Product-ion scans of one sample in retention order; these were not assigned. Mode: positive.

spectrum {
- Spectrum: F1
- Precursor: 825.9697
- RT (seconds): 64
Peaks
326.1343,9  353.0980,9  390.9844,7  444.9380,7  453.0377,7
484.0420,8  498.8069,11  514.8119,9  557.0629,8  568.4063,14
594.8510,7  658.9697,9  693.9457,11  737.1543,9  739.3865,8
822.0123,11  823.0261,14  825.9705,100
}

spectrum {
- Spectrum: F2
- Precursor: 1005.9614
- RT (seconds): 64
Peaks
224.0541,11  534.0616,11  547.5310,14  657.9839,13  663.0653,12
676.8730,9  685.0445,9  689.0438,13  701.9774,12  791.2000,8
885.0658,10  885.5403,14  892.0140,9  922.0057,19  922.9939,10
943.9940,75  944.9947,10  1005.9594,100
}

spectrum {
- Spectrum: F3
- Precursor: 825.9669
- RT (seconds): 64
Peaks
253.0160,7  281.0515,12  319.1125,9  329.1183,7  463.0121,8
486.0235,8  544.4653,10  551.2000,7  571.9686,12  585.1721,8
586.0204,8  676.4672,10  693.9298,8  693.9786,8  711.9492,8
822.0273,9  824.0650,7  825.9697,100
}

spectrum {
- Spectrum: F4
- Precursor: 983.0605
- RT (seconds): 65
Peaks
192.0195,8  262.1785,8  309.2124,9  427.9107,8  429.2143,9
450.9967,10  452.7026,9  604.4269,11  668.3926,8  675.5568,8
701.8140,9  713.1332,9  729.9047,8  755.9036,10  797.9039,9
922.0071,100  923.0011,33  944.0056,16
}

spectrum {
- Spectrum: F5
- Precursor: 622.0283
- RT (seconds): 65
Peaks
167.9940,8  229.8314,5  245.9399,8  292.9297,5  296.9414,7
313.0877,9  335.0250,8  376.9569,12  393.0069,8  395.9642,7
425.0000,9  458.0389,5  458.9330,5  475.9865,7  539.9996,28
557.9998,6  620.1887,7  622.0283,100
}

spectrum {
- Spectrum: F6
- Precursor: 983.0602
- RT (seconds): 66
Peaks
250.0707,5  260.7993,9  453.0453,8  656.9684,7  658.8870,12
694.8960,8  710.0090,6  749.9422,6  756.0563,8  789.1089,7
793.8179,9  822.1530,7  836.9559,6  854.3752,7  856.7798,11
922.0112,100  922.9664,8  923.0225,16
}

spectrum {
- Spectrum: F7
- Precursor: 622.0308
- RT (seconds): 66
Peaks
325.2115,13  339.0645,8  353.0417,8  357.0655,9  358.2360,8
368.8489,11  374.4312,9  393.9778,11  415.9780,8  426.1903,10
475.9830,7  480.4857,10  513.1542,9  532.2199,7  540.0040,20
550.9498,10  602.0172,14  622.0262,100
}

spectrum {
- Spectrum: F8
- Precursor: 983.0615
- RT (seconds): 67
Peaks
225.0452,14  437.9742,12  479.0405,11  496.1163,15  577.0389,10
633.9379,11  665.2655,17  678.8635,11  737.7705,10  748.9953,9
771.9505,14  777.7757,12  787.6464,13  921.9166,10  922.0056,100
922.1351,12  923.0184,57  943.9755,12
}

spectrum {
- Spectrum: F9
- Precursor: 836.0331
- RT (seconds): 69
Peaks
249.1553,15  296.0428,12  344.8985,10  359.0709,13  412.8788,12
413.2654,16  435.0101,19  454.0074,21  464.1870,16  480.9249,11
540.9374,13  592.8718,14  614.9626,17  636.8976,14  807.9974,100
809.0004,33  810.0065,12  836.0237,55
}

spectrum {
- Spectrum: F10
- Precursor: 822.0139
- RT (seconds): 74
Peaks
230.9533,13  296.9963,10  326.1183,14  468.9696,11  490.9246,12
532.2809,12  540.4395,15  546.9492,11  596.0340,15  599.9802,10
647.8508,10  654.9708,18  660.6424,14  663.8182,10  706.9086,12
715.8056,13  786.1119,11  822.0101,100
}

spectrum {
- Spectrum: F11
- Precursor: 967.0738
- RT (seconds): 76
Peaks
287.0723,11  321.0428,11  363.0390,11  466.9679,11  480.9924,13
553.8827,10  558.4283,11  571.1000,14  610.0448,13  691.8470,9
697.0386,9  714.1099,13  717.0073,10  719.7498,9  922.0159,100
923.0316,22  923.2481,12  924.0035,11
}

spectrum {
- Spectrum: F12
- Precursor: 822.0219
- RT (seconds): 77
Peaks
263.1258,22  267.1271,39  331.0640,25  369.1728,24  388.1671,22
437.3735,16  497.9820,35  506.5496,21  520.0109,30  536.0337,32
569.0504,36  571.8966,20  578.0072,22  650.7843,17  670.0153,16
686.2675,18  705.0094,27  822.0170,100
}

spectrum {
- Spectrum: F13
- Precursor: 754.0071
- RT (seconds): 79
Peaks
404.9941,11  418.9796,10  428.7054,14  441.2461,19  450.0648,12
459.0852,12  479.0397,12  502.1383,11  516.0040,10  539.8171,13
542.9140,11  546.9769,13  551.9649,15  590.7639,11  620.8622,11
711.9470,100  712.9742,43  713.9541,15
}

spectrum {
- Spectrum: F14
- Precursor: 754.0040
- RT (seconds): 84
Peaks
209.1106,10  235.1091,12  375.0417,13  393.3055,9  434.8720,10
441.9293,11  486.9545,9  491.0913,9  500.9501,11  517.0635,8
520.9259,11  534.9638,12  538.8541,12  546.9131,12  651.8019,11
711.9646,100  712.9514,21  714.9800,18
}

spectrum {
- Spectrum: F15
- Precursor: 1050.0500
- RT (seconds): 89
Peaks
344.1400,11  461.9716,10  586.1821,9  598.5529,12  671.0604,17
709.8950,9  729.9061,9  758.9462,8  782.9024,8  862.9042,10
922.0065,100  923.0276,19  923.9941,14  1005.9542,27  1006.2350,9
1006.9891,10  1013.9396,10  1028.9341,9
}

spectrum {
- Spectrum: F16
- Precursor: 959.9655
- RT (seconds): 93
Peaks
267.1477,12  292.9872,12  322.9335,16  354.0895,16  417.0446,17
445.8359,18  480.4856,23  511.0123,14  620.8307,14  673.6525,15
742.1014,14  757.0994,14  803.0939,18  806.1656,12  809.9069,12
819.8397,17  924.0548,13  957.9919,100
}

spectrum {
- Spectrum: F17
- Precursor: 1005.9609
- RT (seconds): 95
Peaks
213.0678,13  383.1139,10  537.0428,13  581.9022,14  621.0234,11
654.3863,11  680.7761,15  690.2936,13  716.4008,14  734.0682,14
761.9509,11  763.8141,11  880.9281,13  922.0048,31  923.0096,14
943.9999,61  944.9869,24  1005.9685,100
}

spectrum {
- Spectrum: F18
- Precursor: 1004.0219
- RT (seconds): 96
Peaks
304.1245,15  392.0229,15  535.0269,18  639.9316,13  674.9086,11
701.8377,10  711.9970,12  779.9029,10  787.0089,10  835.0891,14
841.0826,10  856.0537,10  857.0747,9  922.0047,20  943.9978,100
944.2921,15  944.9985,13  945.9801,13
}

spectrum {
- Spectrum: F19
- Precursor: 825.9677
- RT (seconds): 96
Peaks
254.1113,6  454.5472,10  467.0081,7  479.4227,10  544.8735,5
549.0540,6  567.0483,9  606.8961,5  624.9717,6  654.8567,5
659.4910,5  663.7151,6  691.7269,7  714.0099,5  820.5721,7
822.0256,6  824.0237,6  825.9634,100
}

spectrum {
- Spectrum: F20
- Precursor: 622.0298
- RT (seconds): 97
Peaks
297.0641,17  349.1961,13  371.0161,15  375.0763,14  391.9601,17
392.9846,14  398.9844,16  400.0562,14  416.9371,13  416.9685,13
422.8720,14  443.0670,11  458.9586,10  471.0031,9  505.1242,12
537.5144,13  558.0134,25  622.0305,100
}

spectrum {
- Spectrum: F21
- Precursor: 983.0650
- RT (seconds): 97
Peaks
223.0945,9  381.8909,10  385.3851,11  494.0494,12  534.9182,8
584.9467,9  622.8547,9  659.4246,8  662.6917,9  683.8924,11
710.9727,12  753.0997,8  790.9156,9  866.0752,11  922.0071,100
923.0098,31  924.0237,11  943.9995,11
}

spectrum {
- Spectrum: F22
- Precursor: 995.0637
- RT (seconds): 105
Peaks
225.0927,25  239.0930,16  373.9752,23  411.9527,14  414.0519,16
420.0189,31  428.3828,18  530.9963,16  691.0019,13  722.0099,22
733.4097,12  759.8256,12  778.8801,14  800.2999,16  826.7686,12
922.0045,100  923.0120,32  923.1567,13
}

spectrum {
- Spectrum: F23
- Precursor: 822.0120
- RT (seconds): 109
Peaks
221.0933,10  243.0982,10  352.9949,13  421.0030,11  462.8729,10
505.1465,8  514.0350,10  524.5425,9  585.1283,10  614.0653,20
640.8911,10  654.6627,11  666.9437,14  668.9073,13  694.0200,15
749.1927,9  777.5905,11  822.0094,100
}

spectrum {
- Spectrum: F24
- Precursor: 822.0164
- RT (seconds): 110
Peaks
239.1227,27  391.0919,23  455.1198,22  461.1722,22  522.1196,14
543.1136,26  561.9877,24  562.0377,23  573.9361,31  581.9326,18
584.9418,19  596.9351,22  636.7697,16  636.8073,24  702.8922,14
713.7477,14  785.9445,15  822.0182,100
}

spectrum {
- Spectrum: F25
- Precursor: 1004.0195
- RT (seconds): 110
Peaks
590.8913,7  606.9005,7  653.8849,8  679.6718,11  694.7145,9
708.8328,9  728.6584,9  764.4230,10  781.8710,13  782.7153,7
801.8657,11  808.7010,7  808.9916,10  864.9272,9  885.9905,9
940.9802,7  943.9951,100  945.0171,30
}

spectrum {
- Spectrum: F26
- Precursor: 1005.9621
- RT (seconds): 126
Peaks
193.0764,12  466.0215,17  592.8223,12  597.9211,15  633.0250,23
666.3535,17  667.1288,11  742.1487,12  771.8100,11  792.3504,12
815.8359,18  847.9420,11  903.8657,13  921.9950,14  943.9943,95
944.3629,14  945.0187,23  1005.9507,100
}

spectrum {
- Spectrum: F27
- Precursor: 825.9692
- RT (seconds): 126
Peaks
263.0041,7  418.0144,9  436.9126,6  461.0589,7  584.8536,10
610.9041,9  622.9014,6  648.8207,7  656.8010,8  693.9227,7
695.7819,9  702.9059,7  704.7488,7  765.9510,7  821.2321,6
822.0125,14  823.0334,10  825.9629,100
}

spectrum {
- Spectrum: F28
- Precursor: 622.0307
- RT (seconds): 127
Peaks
232.9650,6  232.9909,6  286.9731,7  301.0633,6  304.1108,10
377.1323,7  393.9639,10  404.9828,11  452.9420,7  456.0014,6
456.9999,8  473.0573,9  477.9847,9  540.0112,21  559.0303,6
573.3719,8  603.2131,8  622.0289,100
}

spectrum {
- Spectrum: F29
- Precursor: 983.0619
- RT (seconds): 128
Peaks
355.1693,6  394.9229,6  429.0015,8  459.1484,6  501.8690,6
577.1955,7  586.7888,8  626.9621,6  652.8940,6  680.7864,6
690.5201,7  762.0343,8  881.9475,6  902.0578,7  922.0147,100
922.1154,7  923.0154,32  943.9896,25
}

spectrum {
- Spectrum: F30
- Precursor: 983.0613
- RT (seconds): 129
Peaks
333.0226,14  389.9353,16  417.0566,16  430.4774,14  468.0268,16
489.4868,11  591.0341,18  597.0149,13  615.8934,19  645.8649,11
754.9956,15  847.0790,17  877.8637,15  902.0642,14  902.7694,12
922.0049,100  922.9982,28  924.0321,19
}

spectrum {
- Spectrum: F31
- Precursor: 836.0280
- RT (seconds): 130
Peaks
213.0728,10  299.0305,15  300.9041,14  325.0981,10  420.0057,10
462.7511,10  521.0733,16  544.0212,11  555.4267,15  619.5472,11
635.9935,10  657.0059,11  675.1326,11  675.9961,19  808.0060,100
809.0140,34  826.4750,10  836.0302,44
}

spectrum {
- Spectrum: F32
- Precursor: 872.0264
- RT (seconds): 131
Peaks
263.1285,14  333.0701,16  333.1331,18  369.0434,15  424.0439,13
528.0037,20  540.9355,17  562.7625,13  573.7245,15  627.5117,21
633.7401,15  637.0190,19  685.3751,12  687.0927,14  700.0395,14
722.9380,13  771.2754,14  829.9822,100
}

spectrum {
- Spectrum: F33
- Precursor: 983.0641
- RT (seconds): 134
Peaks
269.0616,12  356.0616,16  382.9608,11  444.7991,10  551.0399,13
581.5443,12  611.9805,12  639.0850,18  663.1157,10  669.1392,12
744.3588,16  746.0288,11  791.9862,10  809.1564,10  922.0115,100
923.0405,42  943.9705,19  947.9308,16
}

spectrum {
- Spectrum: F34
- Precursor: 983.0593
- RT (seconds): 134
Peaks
211.1351,14  243.1156,17  341.2711,17  392.0444,11  423.1125,18
429.4845,14  450.9882,13  522.9424,10  541.1163,14  697.4718,10
701.3824,16  707.3622,12  775.9243,15  834.8592,12  922.0075,100
923.0120,35  943.9892,39  945.0018,11
}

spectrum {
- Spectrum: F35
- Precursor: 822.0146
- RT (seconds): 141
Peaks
267.1113,26  291.0823,32  301.0847,36  403.0404,23  420.0890,32
444.8093,28  497.0963,23  547.8372,25  551.0705,23  558.9044,43
559.0331,27  564.9734,32  599.3867,33  644.0712,29  650.9956,28
693.9326,38  789.9813,29  822.0204,100
}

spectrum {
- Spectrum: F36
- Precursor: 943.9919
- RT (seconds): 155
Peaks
280.0927,14  348.0172,7  395.4864,9  424.4796,9  471.5625,8
521.1232,7  546.4656,8  594.0881,7  603.3039,7  628.1021,7
653.1608,8  661.4550,8  750.5372,7  780.6066,10  807.4464,9
866.8991,8  901.9930,8  943.9897,100
}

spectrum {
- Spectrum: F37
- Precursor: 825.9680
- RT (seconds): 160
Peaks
204.9621,10  318.9515,12  364.1236,8  375.1560,11  421.9068,8
477.0645,8  515.9955,11  561.0499,9  561.3691,10  597.0827,10
637.1747,9  689.0807,12  690.9938,10  693.9345,8  694.9401,8
726.0372,8  819.3050,8  825.9632,100
}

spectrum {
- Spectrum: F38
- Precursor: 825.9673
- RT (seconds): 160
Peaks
263.1116,14  267.1807,12  281.1377,10  295.0070,9  341.0489,14
444.9159,11  496.2307,10  497.0981,11  533.0239,10  538.1345,12
557.0291,9  593.0605,10  593.9727,10  608.9616,11  735.0663,10
822.0410,13  823.0097,13  825.9686,100
}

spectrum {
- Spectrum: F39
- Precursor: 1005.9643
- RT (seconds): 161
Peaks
409.1818,25  484.5265,18  492.0167,13  563.1697,14  582.1321,12
583.0011,19  633.0847,12  637.0831,13  669.1346,18  737.7000,18
744.8817,14  747.5745,15  767.9693,17  851.1486,14  941.4793,12
944.0077,26  945.0059,15  1005.9635,100
}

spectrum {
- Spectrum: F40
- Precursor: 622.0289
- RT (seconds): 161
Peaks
227.0211,12  248.9891,14  250.9757,12  272.9897,16  280.9981,11
284.9906,12  297.1578,11  337.0799,13  343.1754,13  346.0088,14
369.0299,12  373.9559,11  381.1070,16  477.9918,23  539.9995,32
558.0165,15  620.2022,14  622.0261,100
}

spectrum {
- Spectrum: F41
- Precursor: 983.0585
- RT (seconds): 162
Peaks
381.0726,13  431.2064,13  458.1692,15  473.1133,16  507.0334,13
564.0751,12  589.4954,17  606.4507,13  631.5895,15  685.0624,14
719.0649,17  757.4396,13  831.0663,12  848.1570,12  902.0273,12
922.0063,100  922.0616,23  923.0019,40
}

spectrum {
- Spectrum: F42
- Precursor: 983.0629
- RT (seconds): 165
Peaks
293.1044,12  317.1429,15  356.0650,11  395.2800,18  408.9925,15
419.0196,15  543.1651,12  568.9907,13  582.0987,13  588.1802,13
625.6509,14  656.0569,12  707.1664,13  713.5133,15  777.0558,13
922.0172,100  922.2126,17  923.0255,54
}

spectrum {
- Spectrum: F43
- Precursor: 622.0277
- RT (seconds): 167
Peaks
219.0111,12  269.1330,12  313.0536,12  341.0592,13  353.9517,11
357.1310,12  387.0567,12  414.0057,15  425.0266,12  458.1382,12
459.0385,14  490.4780,12  494.0744,12  540.0123,16  540.9747,11
581.2570,14  586.5503,14  622.0291,100
}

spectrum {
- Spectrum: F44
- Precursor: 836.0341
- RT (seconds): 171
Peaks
241.9987,19  292.1201,17  313.1350,20  319.0796,23  341.0736,15
357.0031,18  375.9708,16  376.1001,16  525.1727,16  538.1995,16
586.0506,24  591.4127,24  665.0969,21  675.6400,16  695.1508,17
805.1375,15  807.9971,100  836.0302,45
}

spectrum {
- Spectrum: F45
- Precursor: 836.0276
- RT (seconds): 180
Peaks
285.1393,17  357.2442,14  387.0292,14  435.0204,18  488.1243,11
545.4468,16  561.1186,13  584.9733,13  585.1049,13  620.1329,14
621.9917,18  623.0607,14  638.9730,15  653.9899,12  778.0087,16
808.0102,52  808.9973,11  836.0317,100
}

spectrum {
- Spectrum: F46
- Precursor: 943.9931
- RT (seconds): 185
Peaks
397.1078,12  433.5154,18  442.4873,19  451.0834,13  507.9994,12
516.0408,18  531.0933,13  540.0391,12  567.1085,15  572.5707,22
631.0512,12  658.8492,12  712.9887,15  733.9899,12  845.4163,12
867.0542,12  902.0231,14  943.9877,100
}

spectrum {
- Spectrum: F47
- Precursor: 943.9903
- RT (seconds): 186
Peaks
290.9813,18  363.1108,15  442.9777,25  451.4973,16  480.4941,37
524.0865,14  529.9898,15  552.0413,15  600.9941,14  621.1099,17
627.0574,15  644.2000,15  659.1607,15  695.1454,17  731.2718,18
807.0294,16  902.0091,24  943.9821,100
}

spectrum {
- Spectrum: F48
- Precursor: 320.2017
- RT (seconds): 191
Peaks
185.0953,12  189.0145,13  194.1331,14  205.0875,17  206.0182,18
206.0680,10  229.0184,12  249.1487,12  257.0082,15  259.0148,9
275.0196,41  285.0066,35  287.1283,10  291.2149,14  303.0163,100
304.0155,16  304.0496,15  305.0172,11
}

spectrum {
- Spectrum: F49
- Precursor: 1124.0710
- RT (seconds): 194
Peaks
203.0652,47  291.1363,13  365.0482,12  507.0589,12  511.2432,13
535.1157,12  630.0394,12  683.8937,14  693.5305,12  720.0582,18
720.5137,15  741.2156,12  759.9572,12  771.2433,14  800.2405,15
943.9929,100  990.9973,13  1046.0483,16
}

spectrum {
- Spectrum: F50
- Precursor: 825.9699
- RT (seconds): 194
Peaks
174.0520,11  283.0973,10  301.0380,12  313.1635,9  337.0750,8
341.9339,8  402.0031,10  444.0269,11  469.0660,8  498.1360,8
528.0977,12  529.1080,10  531.6661,9  554.5630,10  577.6122,12
588.6019,8  822.0314,8  825.9669,100
}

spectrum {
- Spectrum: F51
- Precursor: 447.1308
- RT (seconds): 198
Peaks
198.0908,10  251.0146,12  256.0936,15  262.1285,13  287.0585,13
297.0749,100  298.0811,15  312.0534,10  323.0971,27  327.0898,51
337.1008,11  343.0529,11  351.0879,17  351.1117,9  354.1259,9
364.0807,12  365.1041,15  445.2231,9
}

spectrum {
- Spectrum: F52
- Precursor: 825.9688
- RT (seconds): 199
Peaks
219.0227,10  261.1054,10  277.0352,9  290.1092,9  304.0569,14
477.0769,12  494.9928,10  512.5366,11  513.0322,9  517.1583,10
605.0225,16  623.7369,12  660.7971,9  715.1061,10  749.9388,9
785.4981,10  822.0483,18  825.9671,100
}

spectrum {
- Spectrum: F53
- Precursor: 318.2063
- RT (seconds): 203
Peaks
172.1106,9  181.1115,11  183.0092,11  193.0394,16  203.0649,12
213.0475,10  221.0327,12  239.1024,10  241.0505,8  250.1577,11
251.0004,7  255.1109,14  259.0877,8  275.1169,9  291.0790,12
300.1935,21  301.1938,20  318.2032,100
}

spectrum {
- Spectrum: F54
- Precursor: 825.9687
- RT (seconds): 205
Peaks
239.1657,8  258.0789,13  260.9960,9  355.1666,8  377.0827,8
399.1699,9  496.1456,10  512.9834,9  531.1351,9  535.1309,9
559.0938,12  591.0779,10  593.3506,9  603.0718,9  608.8697,10
642.0655,8  822.0144,9  825.9630,100
}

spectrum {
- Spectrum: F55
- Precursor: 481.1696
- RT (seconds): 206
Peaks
203.1034,16  219.0145,17  220.9983,19  249.1160,17  259.1267,19
268.8842,17  281.0685,17  281.1048,15  286.1031,15  295.0792,16
297.1254,21  311.1602,15  323.1519,21  338.0728,17  367.0884,15
433.1930,18  479.2698,19  481.1650,100
}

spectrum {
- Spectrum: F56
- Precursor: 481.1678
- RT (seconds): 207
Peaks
191.9942,7  215.0452,8  217.0203,11  225.0545,13  231.0951,8
283.1481,10  289.1113,11  301.0376,8  304.9977,8  317.0630,7
323.0328,8  328.2565,8  331.0901,11  335.0861,12  383.9683,8
453.1947,7  479.2617,8  481.1658,100
}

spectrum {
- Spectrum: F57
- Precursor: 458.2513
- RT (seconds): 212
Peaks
184.0732,100  185.0729,11  215.1495,9  217.0836,9  220.0968,10
225.0767,8  243.1687,10  248.8849,9  263.0844,12  265.0992,9
269.0316,8  321.2156,8  326.1255,8  328.0768,10  331.2091,8
339.1723,8  388.8209,7  414.3166,8
}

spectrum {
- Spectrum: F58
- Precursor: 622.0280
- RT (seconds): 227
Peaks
182.0828,16  264.0952,15  292.9514,11  321.0639,12  333.1194,11
395.0575,12  399.0968,12  406.1492,20  419.0468,14  419.9686,14
450.0933,16  455.1470,12  523.5952,12  540.0033,25  559.2684,13
561.2399,12  580.2234,11  622.0333,100
}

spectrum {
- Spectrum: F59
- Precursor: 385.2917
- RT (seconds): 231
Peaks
201.0856,11  223.1561,12  234.0127,10  237.1412,11  239.1738,10
251.0889,14  251.1239,10  252.9821,15  256.1367,12  272.1821,9
280.0858,10  286.2108,10  310.1002,11  312.0570,9  331.1154,15
342.2383,10  383.1990,16  385.2935,100
}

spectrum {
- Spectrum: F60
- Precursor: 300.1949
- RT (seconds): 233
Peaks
186.1056,10  198.1284,13  200.0730,10  203.0379,10  204.0268,10
205.0312,9  219.0507,7  229.1255,11  231.1346,10  259.0753,7
260.9366,7  264.1358,7  284.0282,11  285.0089,7  286.1665,8
300.1956,100
}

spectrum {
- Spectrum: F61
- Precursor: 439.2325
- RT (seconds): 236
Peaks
174.1413,6  203.0515,6  204.0523,6  215.0702,6  227.1476,8
245.1250,6  275.0631,6  275.1672,9  312.0545,6  312.0888,6
335.1526,5  354.1056,7  356.9819,8  360.1869,6  369.1895,23
409.1700,6  437.2026,10  439.2294,100
}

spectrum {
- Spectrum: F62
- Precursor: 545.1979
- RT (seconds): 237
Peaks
183.1189,17  191.0302,14  240.0693,17  279.1803,11  309.1418,10
318.0933,13  319.0835,10  325.1444,13  328.0710,12  365.1226,100
366.1200,15  399.1461,10  429.3481,13  437.1658,10  481.2596,11
491.1255,13  543.3442,11  545.2048,48
}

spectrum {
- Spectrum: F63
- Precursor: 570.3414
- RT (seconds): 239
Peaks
178.0168,21  184.0718,100  207.1071,17  249.1246,13  293.1755,15
309.1821,12  310.1188,15  327.0005,12  331.1573,13  358.2163,13
365.1320,18  393.1460,12  403.2094,21  450.0827,14  452.1665,16
458.1721,15  474.9331,13  502.2178,17
}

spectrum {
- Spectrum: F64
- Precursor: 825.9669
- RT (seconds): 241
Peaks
187.1067,18  342.0960,19  399.2119,18  419.1530,25  436.2407,21
461.2609,17  471.0533,18  476.1424,19  493.9690,19  513.2988,22
549.1046,25  562.7579,19  577.0814,18  591.0896,17  687.1780,20
822.0203,32  823.0142,18  825.9561,100
}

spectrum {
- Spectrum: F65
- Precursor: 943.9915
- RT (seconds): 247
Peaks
220.1044,12  225.0613,12  303.1188,13  337.9873,14  404.4906,19
419.1371,13  424.4667,13  439.0474,14  480.4896,15  496.2560,15
507.5070,12  617.1154,15  629.2142,14  670.9660,16  683.2029,20
845.4868,12  897.7608,12  943.9894,100
}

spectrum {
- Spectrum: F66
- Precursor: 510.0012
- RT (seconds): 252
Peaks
224.1494,72  267.1701,77  283.0485,67  342.1412,92  355.1246,87
357.1018,70  359.1908,67  363.1131,67  424.4709,95  433.4763,78
433.9660,78  438.2408,79  442.7374,73  451.4821,80  453.9398,100
463.0331,80  474.9997,68  507.2778,73
}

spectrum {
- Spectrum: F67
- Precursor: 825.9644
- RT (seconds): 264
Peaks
232.0997,10  299.0640,13  313.1645,9  411.2227,10  433.2305,10
518.8211,13  534.1470,12  536.9816,8  546.9960,9  566.0239,9
618.1824,11  636.9296,10  637.0928,9  682.2056,9  727.1548,8
822.0114,27  823.4392,9  825.9645,100
}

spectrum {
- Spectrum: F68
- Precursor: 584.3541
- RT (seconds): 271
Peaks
184.0744,100  211.1207,14  255.0854,13  275.1211,13  279.1596,16
287.1281,13  314.0883,15  314.1819,15  355.1651,17  371.0861,21
384.1622,16  393.8626,14  412.2091,16  439.1837,14  479.2559,12
525.9753,14  545.9500,20  564.0499,12
}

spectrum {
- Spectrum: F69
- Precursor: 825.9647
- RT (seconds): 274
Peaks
337.0736,13  384.8954,12  403.0427,12  408.3483,11  409.1584,11
409.1986,16  418.2099,16  420.2489,15  519.1900,12  541.2296,13
603.0421,14  646.1602,16  666.8551,12  721.3845,13  806.1744,12
822.0233,14  823.0010,25  825.9709,100
}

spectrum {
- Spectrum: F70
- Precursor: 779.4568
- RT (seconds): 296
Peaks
223.1683,10  263.1762,11  331.0990,11  366.0065,11  392.8474,11
415.2081,9  435.3275,100  436.3295,20  436.3607,12  451.3208,27
453.3358,44  454.3375,26  455.3581,10  463.2014,9  469.3385,35
470.3291,39  693.9894,39  759.3531,9
}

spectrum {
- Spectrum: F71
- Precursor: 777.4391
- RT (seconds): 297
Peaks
299.1435,12  325.0584,11  333.0651,11  421.3064,14  435.3293,14
441.3340,16  451.3211,100  452.3216,11  452.3685,13  453.3314,33
469.3271,90  470.3279,46  477.2997,12  479.0045,15  635.5063,17
693.9945,36  774.3133,12  775.3452,14
}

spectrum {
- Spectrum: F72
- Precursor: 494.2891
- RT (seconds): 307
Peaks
182.1169,23  187.1444,18  219.0954,14  222.0820,14  237.1033,14
237.1270,14  287.9291,19  293.9044,14  294.0954,12  313.2161,14
321.2359,13  326.0114,17  331.0485,12  331.1559,12  335.2581,100
343.0211,13  359.1836,13  457.3134,16
}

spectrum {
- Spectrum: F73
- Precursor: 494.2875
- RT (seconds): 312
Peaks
173.0211,16  173.1368,14  185.0959,14  189.0927,13  205.1072,19
231.1054,16  239.1396,14  243.2067,29  244.2169,16  304.2616,22
317.1899,13  318.2454,21  321.2250,15  335.2575,100  336.2603,34
379.2077,14  387.3253,13  399.2197,15
}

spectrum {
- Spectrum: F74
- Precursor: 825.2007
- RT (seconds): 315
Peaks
291.1212,40  300.2826,34  322.1620,46  348.1764,44  352.1031,56
362.1779,45  423.1899,36  546.0810,47  559.3639,38  579.2193,47
602.2109,43  642.7424,35  688.2653,40  691.3372,40  709.9374,42
712.8526,37  822.0092,100  823.0163,45
}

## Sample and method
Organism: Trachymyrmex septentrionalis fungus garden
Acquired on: maXis
Method: C18 reversed phase, ESI, maXis Q-TOF
Material: fungus garden
Extract: dichloromethane/methanol
Study: NSF T septentrionalis Fungus Gardens Extracts 01
Accession: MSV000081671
